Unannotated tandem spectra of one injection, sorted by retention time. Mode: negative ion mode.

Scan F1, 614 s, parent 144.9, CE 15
# MZ  norm. int.
58.7  7
58.9  7
59.7  10
82.8  9
84.9  17
99.9  100
100.1  14
100.9  33
101.9  11
141.9  9

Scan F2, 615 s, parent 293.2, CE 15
# MZ  norm. int.
95.9  1
97.0  20
129.8  2
136.9  2
163.9  2
183.0  2
190.6  1
199.1  1
223.1  3
243.4  2
249.9  1
255.1  1
258.8  1
258.8  1
259.8  3
276.8  1
279.5  1
293.2  100

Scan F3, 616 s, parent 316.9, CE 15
# MZ  norm. int.
69.0  14
74.3  19
84.1  30
101.9  14
113.0  44
113.6  10
116.9  100
137.8  14
155.0  20
176.9  10
191.0  9
199.8  18
251.1  9
274.9  14
285.2  17
293.5  10
305.8  17
316.8  23

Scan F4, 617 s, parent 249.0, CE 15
# MZ  norm. int.
54.4  55
56.0  66
60.6  78
77.9  90
98.4  61
116.2  77
137.7  57
138.5  77
141.7  83
165.6  59
167.0  82
171.8  59
181.7  100
189.2  72
218.5  60
219.4  59
229.1  73
245.3  56

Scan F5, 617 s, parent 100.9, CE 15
# MZ  norm. int.
50.5  47
69.5  50
93.6  50
94.5  52
100.9  100
101.1  38

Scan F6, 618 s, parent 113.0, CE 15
# MZ  norm. int.
52.6  67
86.9  12
97.9  15
99.9  100

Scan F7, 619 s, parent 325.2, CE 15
# MZ  norm. int.
50.8  5
98.9  4
100.9  9
119.0  9
170.0  8
183.0  65
184.0  5
184.0  4
197.0  5
225.1  5
240.1  5
325.2  100

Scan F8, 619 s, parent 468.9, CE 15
# MZ  norm. int.
79.0  26
100.4  20
113.0  46
115.0  32
116.9  38
129.0  39
138.9  29
153.1  28
247.9  20
249.0  100
256.8  30
263.0  38
316.8  27
355.4  22
403.3  24
469.2  74
469.3  60
469.3  62

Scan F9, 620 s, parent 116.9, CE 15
# MZ  norm. int.
58.6  17
59.2  13
59.7  19
61.3  14
61.6  17
71.5  11
75.6  14
77.2  15
77.8  11
80.4  28
83.2  13
85.3  14
92.6  19
94.0  11
98.4  11
99.9  100
101.9  13
116.9  28

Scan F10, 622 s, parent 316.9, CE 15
# MZ  norm. int.
99.9  42
113.0  100
114.9  56
116.9  48
151.0  46
179.0  27
191.0  54
199.2  50
225.6  60
241.1  65
302.1  33

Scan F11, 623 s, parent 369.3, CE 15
# MZ  norm. int.
54.0  24
57.5  11
99.0  14
129.0  17
177.0  15
183.0  52
184.8  11
197.0  11
215.0  20
216.9  11
233.1  12
258.9  12
263.0  15
299.2  25
303.0  10
325.2  28
325.2  100
350.1  9

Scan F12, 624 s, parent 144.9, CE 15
# MZ  norm. int.
57.6  70
83.9  46
99.9  50
100.9  100
114.6  41
140.2  44

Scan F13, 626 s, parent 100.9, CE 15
# MZ  norm. int.
99.9  100
100.1  38
100.9  67
100.9  34

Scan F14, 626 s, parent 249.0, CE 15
# MZ  norm. int.
106.0  100
109.2  62
113.0  96
113.9  79
120.1  92
150.0  71
190.9  100

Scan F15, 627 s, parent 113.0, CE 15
# MZ  norm. int.
61.9  36
65.7  100
99.9  100

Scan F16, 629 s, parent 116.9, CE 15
# MZ  norm. int.
60.1  23
61.3  19
64.5  19
65.0  20
66.5  21
67.4  15
74.8  15
75.9  15
77.8  15
81.0  20
82.1  18
83.8  15
88.6  35
89.2  20
91.7  19
99.9  100
116.8  33
116.9  38

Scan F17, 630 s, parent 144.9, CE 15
# MZ  norm. int.
62.8  37
99.9  100
100.0  30

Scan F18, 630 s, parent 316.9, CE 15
# MZ  norm. int.
113.0  100
116.9  27
120.1  33
151.0  16
158.5  17
180.2  24
195.1  17
196.5  33
202.0  26
252.1  30
258.0  21
270.2  41
273.0  28
275.2  23

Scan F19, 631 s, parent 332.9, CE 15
# MZ  norm. int.
113.0  28
116.9  77
117.1  25
121.0  28
123.4  100
192.0  41
204.1  35
206.9  54
224.0  33
246.0  42
253.1  28
265.0  26
265.0  56
265.1  36
267.0  91
284.1  42
292.0  30
314.0  46

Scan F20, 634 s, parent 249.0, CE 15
# MZ  norm. int.
51.3  67
62.1  94
116.7  45
146.9  45
147.1  100
190.0  73
207.0  45
231.6  45
249.1  70
249.1  55

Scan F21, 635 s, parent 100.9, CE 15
# MZ  norm. int.
51.8  11
84.9  22
93.6  19
99.3  12
100.9  29
100.9  100
101.3  18

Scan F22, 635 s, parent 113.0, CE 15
# MZ  norm. int.
68.0  8
99.9  100

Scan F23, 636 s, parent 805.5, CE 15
# MZ  norm. int.
89.0  25
113.0  54
113.0  30
161.0  21
168.9  23
225.2  67
226.2  30
299.0  21
384.9  26
421.2  31
510.9  21
551.3  80
552.3  20
627.5  42
658.6  22
759.6  27
805.5  52
805.5  100

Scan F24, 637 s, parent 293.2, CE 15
# MZ  norm. int.
55.9  3
68.4  2
79.3  3
86.9  3
96.9  4
97.0  14
102.4  3
120.5  2
132.0  3
132.4  4
164.0  3
225.9  3
231.4  2
233.8  3
263.0  6
263.8  3
280.4  3
293.2  100

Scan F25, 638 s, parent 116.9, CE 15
# MZ  norm. int.
52.0  7
62.9  7
85.0  7
99.9  100
100.1  23
100.1  11
116.9  60

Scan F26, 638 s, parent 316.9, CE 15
# MZ  norm. int.
85.2  52
99.9  46
113.0  100
115.8  12
116.9  57
121.0  29
190.6  58
292.1  33
294.6  12

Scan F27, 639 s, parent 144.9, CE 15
# MZ  norm. int.
73.2  25
78.5  22
83.9  20
99.9  100
100.9  20
100.9  91
116.9  37
128.9  52

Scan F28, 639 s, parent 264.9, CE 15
# MZ  norm. int.
58.9  11
60.8  26
78.3  13
97.0  12
113.0  18
140.0  18
157.0  46
176.0  17
177.0  33
181.5  11
182.0  17
195.1  13
196.9  11
199.1  19
199.8  62
220.4  19
265.1  100
265.3  17

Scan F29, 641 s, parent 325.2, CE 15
# MZ  norm. int.
100.9  5
119.1  6
183.0  64
184.0  8
185.0  3
325.2  100

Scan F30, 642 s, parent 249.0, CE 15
# MZ  norm. int.
59.2  44
77.4  23
93.3  20
113.0  20
162.0  32
184.0  19
222.1  100

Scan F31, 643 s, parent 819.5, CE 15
# MZ  norm. int.
116.9  12
134.9  11
161.0  15
179.1  15
181.0  14
225.2  51
239.2  22
249.0  28
310.3  21
320.9  11
332.9  11
458.3  13
552.3  12
565.3  27
759.6  12
762.7  20
819.5  60
819.5  100

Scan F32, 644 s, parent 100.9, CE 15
# MZ  norm. int.
51.0  55
83.9  16
85.9  13
85.9  21
100.9  13
100.9  100

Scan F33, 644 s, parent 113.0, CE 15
# MZ  norm. int.
55.5  25
62.6  16
70.4  15
97.9  16
99.9  100
110.4  21

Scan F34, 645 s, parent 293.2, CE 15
# MZ  norm. int.
54.1  3
65.8  3
80.0  4
87.6  3
97.0  19
100.5  3
116.6  4
125.7  4
164.6  4
165.7  3
183.0  3
189.8  3
201.2  3
212.4  3
217.3  3
273.0  4
293.2  100
293.4  3

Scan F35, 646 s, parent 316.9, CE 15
# MZ  norm. int.
61.0  13
71.1  14
113.0  100
164.0  15
197.1  11
198.0  11
201.3  13
204.9  11
219.2  17
227.0  33
254.9  18
277.2  20

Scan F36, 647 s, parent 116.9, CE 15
# MZ  norm. int.
89.3  9
91.5  8
99.9  100
100.1  7
116.9  5
116.9  12

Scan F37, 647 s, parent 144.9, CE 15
# MZ  norm. int.
83.9  61
100.9  100
101.9  38

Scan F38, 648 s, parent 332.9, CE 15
# MZ  norm. int.
83.2  100
97.0  59
97.1  48
146.9  33
169.9  34
195.0  53
222.8  50
236.1  76
242.5  34
253.0  52
254.0  33
254.1  41
265.2  36
265.5  31
273.9  40
294.1  74
315.0  40
318.4  72

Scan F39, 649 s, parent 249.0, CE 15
# MZ  norm. int.
55.8  85
65.4  58
67.4  61
75.1  68
78.5  85
89.0  65
96.7  100
98.2  61
142.3  58
142.6  84
143.3  68
153.5  56
161.3  56
161.7  75
169.5  90
184.5  70
192.0  85
227.8  55

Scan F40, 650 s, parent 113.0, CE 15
# MZ  norm. int.
61.4  11
99.9  100

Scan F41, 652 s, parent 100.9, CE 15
# MZ  norm. int.
57.8  25
73.4  24
83.9  30
100.9  100
100.9  38

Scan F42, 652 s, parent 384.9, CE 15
# MZ  norm. int.
88.3  31
89.0  56
100.0  54
107.1  100
113.0  54
115.9  52
116.9  25
142.5  89
147.3  34
148.2  25
157.4  34
206.9  87
235.0  38
250.5  26
259.0  30
321.2  25
341.2  34
357.2  59

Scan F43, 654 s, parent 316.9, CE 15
# MZ  norm. int.
51.6  70
53.7  49
56.3  50
91.4  64
92.4  42
92.5  38
93.9  47
95.8  100
101.5  41
103.3  40
106.4  50
113.0  70
120.5  46
143.9  38
204.0  68
206.8  42
266.6  70
277.2  73

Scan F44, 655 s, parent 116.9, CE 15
# MZ  norm. int.
99.6  15
99.9  52
116.9  100

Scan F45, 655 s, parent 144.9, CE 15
# MZ  norm. int.
99.9  100
100.9  14
100.9  52
119.1  11
119.3  26

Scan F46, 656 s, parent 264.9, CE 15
# MZ  norm. int.
69.6  22
75.8  25
84.9  21
106.5  31
108.0  58
120.8  21
138.5  19
167.0  100
196.9  36
199.8  38
199.9  43
200.8  43
207.0  43
217.9  33
233.2  38
265.2  86

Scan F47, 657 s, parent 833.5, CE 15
# MZ  norm. int.
71.0  3
71.0  4
87.0  8
89.0  7
101.0  4
113.0  4
122.8  3
161.0  6
179.1  7
221.1  4
253.2  24
254.2  3
263.1  4
470.0  3
554.5  3
579.3  30
580.3  12
833.5  100

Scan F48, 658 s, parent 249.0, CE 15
# MZ  norm. int.
85.3  31
88.1  32
107.0  42
115.9  31
121.0  31
141.9  32
146.0  51
180.1  37
206.0  55
207.1  61
208.6  47
249.0  100
249.1  45

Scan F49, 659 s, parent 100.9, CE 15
# MZ  norm. int.
83.9  51
84.0  27
100.9  100
100.9  96

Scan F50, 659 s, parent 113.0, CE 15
# MZ  norm. int.
97.9  100
99.9  27

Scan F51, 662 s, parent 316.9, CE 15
# MZ  norm. int.
51.9  55
54.0  95
57.6  70
60.9  55
65.5  55
67.7  76
79.4  100
82.8  74
88.4  54
113.0  75
113.7  58
116.9  56
133.5  51
142.3  70
143.7  61
201.0  78
253.8  60
286.4  69

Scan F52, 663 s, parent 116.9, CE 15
# MZ  norm. int.
70.0  17
86.2  13
92.0  30
98.4  34
99.3  12
99.9  100
100.9  13
102.3  8
116.9  21

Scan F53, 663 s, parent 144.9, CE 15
# MZ  norm. int.
72.6  13
95.6  18
99.9  30
100.9  100
104.9  39
121.0  13

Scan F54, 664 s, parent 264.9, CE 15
# MZ  norm. int.
54.8  13
55.5  22
56.6  15
57.3  27
60.8  17
77.5  16
97.0  64
133.0  23
184.0  13
190.0  18
198.9  18
209.1  11
241.1  16
265.0  12
265.1  100

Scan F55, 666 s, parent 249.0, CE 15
# MZ  norm. int.
62.5  45
76.8  62
79.6  47
86.5  57
98.4  53
107.2  100
111.6  49
115.8  61
117.2  51
136.2  47
178.1  53
184.7  55
192.0  52
212.4  48
226.7  51
232.0  68
233.1  48
236.8  55

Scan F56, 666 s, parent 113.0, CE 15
# MZ  norm. int.
60.1  46
76.4  100
97.5  41
99.9  76

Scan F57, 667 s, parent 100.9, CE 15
# MZ  norm. int.
71.0  8
81.8  7
100.9  100

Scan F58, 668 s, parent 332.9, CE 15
# MZ  norm. int.
57.3  43
107.0  73
113.0  100
116.9  69
171.3  71
183.9  86
196.6  53
199.1  35
199.9  31
227.2  75
265.0  78
314.0  88

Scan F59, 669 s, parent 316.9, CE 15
# MZ  norm. int.
85.0  73
91.8  73
101.8  60
105.0  72
114.0  94
125.9  61
128.8  48
172.1  56
186.8  100
214.0  69
238.6  53
240.7  59
256.5  54
267.7  53
268.0  65
268.8  76
290.1  51
300.4  80

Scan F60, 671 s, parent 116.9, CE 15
# MZ  norm. int.
62.2  39
66.0  39
67.6  46
68.8  45
99.9  100
116.9  29

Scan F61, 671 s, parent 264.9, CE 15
# MZ  norm. int.
56.0  18
93.9  41
97.0  100
103.3  23
113.0  22
134.0  17
167.0  17
177.0  59
183.1  30
203.2  22
226.1  18
237.9  61
245.0  30
255.0  49
265.1  62
265.2  29

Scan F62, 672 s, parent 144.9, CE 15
# MZ  norm. int.
55.7  100
63.7  36
99.9  30
102.3  32
118.1  49

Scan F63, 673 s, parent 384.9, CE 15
# MZ  norm. int.
58.0  25
90.5  24
99.2  56
113.0  36
113.0  36
114.0  100
139.1  42
204.9  62
206.9  60
211.6  42
212.1  51
252.8  33
274.9  89
309.3  25
323.5  22
325.0  31
339.2  42
339.7  38

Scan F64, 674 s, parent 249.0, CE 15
# MZ  norm. int.
60.0  41
65.7  37
74.6  41
82.1  40
84.6  39
92.4  51
102.4  38
102.6  44
113.0  70
119.0  42
139.1  44
158.3  38
162.0  100
165.9  38
172.9  45
182.7  53
184.5  70
245.4  48

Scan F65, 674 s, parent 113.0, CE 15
# MZ  norm. int.
67.9  45
99.9  100

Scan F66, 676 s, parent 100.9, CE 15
# MZ  norm. int.
55.1  39
100.9  39
100.9  100

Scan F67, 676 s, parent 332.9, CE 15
# MZ  norm. int.
97.0  29
113.0  100
138.9  40
201.0  38
205.0  21
249.0  18
249.0  18
265.0  32
287.1  65

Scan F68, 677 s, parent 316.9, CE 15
# MZ  norm. int.
64.3  40
70.8  32
71.5  28
89.9  29
99.0  25
99.7  26
105.2  30
116.9  100
122.0  31
149.4  28
164.8  26
208.1  26
212.4  26
223.1  30
236.5  26
255.0  36
270.5  49
290.4  49

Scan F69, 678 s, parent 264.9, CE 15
# MZ  norm. int.
54.8  13
71.1  11
96.0  12
96.0  12
97.0  21
99.9  14
164.0  24
167.0  19
177.1  13
188.6  13
199.9  21
200.9  16
204.1  17
219.0  14
233.4  18
234.0  19
265.1  17
265.1  100

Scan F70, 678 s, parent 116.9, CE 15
# MZ  norm. int.
50.7  17
98.1  18
99.9  100
100.9  32
105.6  23
116.9  39

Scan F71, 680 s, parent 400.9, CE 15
# MZ  norm. int.
50.6  43
63.5  17
113.0  100
150.0  9
235.0  19
269.0  15
298.6  25
312.5  9
313.2  22
315.1  14
401.2  15

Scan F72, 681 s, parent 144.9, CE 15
# MZ  norm. int.
53.8  100
99.9  15
101.7  35
145.1  25

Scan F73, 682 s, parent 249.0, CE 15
# MZ  norm. int.
55.9  80
67.3  46
81.3  50
85.7  69
91.8  56
153.4  65
166.8  47
181.0  51
195.1  100
196.0  63
201.0  70
201.9  47
202.0  71
206.6  63
226.2  48
235.5  51
241.0  48
248.8  48

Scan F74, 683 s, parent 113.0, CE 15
# MZ  norm. int.
63.5  41
90.3  38
94.7  38
97.9  62
99.9  100

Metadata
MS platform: Waters SYNAPT G2-S
